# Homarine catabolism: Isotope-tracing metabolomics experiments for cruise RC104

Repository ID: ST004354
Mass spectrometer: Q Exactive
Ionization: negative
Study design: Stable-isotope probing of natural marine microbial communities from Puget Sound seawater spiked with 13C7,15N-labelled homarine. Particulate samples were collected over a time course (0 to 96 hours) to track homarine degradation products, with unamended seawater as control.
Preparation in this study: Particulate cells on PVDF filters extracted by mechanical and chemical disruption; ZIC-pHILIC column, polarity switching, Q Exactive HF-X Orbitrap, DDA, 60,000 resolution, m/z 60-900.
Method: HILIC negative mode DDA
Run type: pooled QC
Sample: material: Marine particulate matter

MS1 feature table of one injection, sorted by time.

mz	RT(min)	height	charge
150.030	24.42	4.5e5	-
153.029	24.42	2.6e5	-
179.057	24.42	2.6e5	-
61.017	24.42	1.9e5	-
106.016	24.42	1.3e5	-
61.017	24.51	3.0e5	-
61.000	24.54	3.1e5	-
153.029	24.54	2.4e5	-
162.030	24.56	1.7e5	-
61.017	24.58	3.8e5	-
100.998	24.70	8.3e5	-
145.051	24.70	5.9e5	-
150.030	24.70	5.7e5	-
106.016	24.70	1.4e5	-
158.955	24.76	1.1e5	-
357.883	24.77	1.0e5	-
112.003	24.79	3.6e5	-
106.016	24.81	1.3e5	-
171.040	24.83	1.0e5	-
61.001	24.84	4.4e5	-
131.035	24.84	4.2e5	-
390.371	24.86	1.3e5	-
107.011	24.89	1.0e5	-
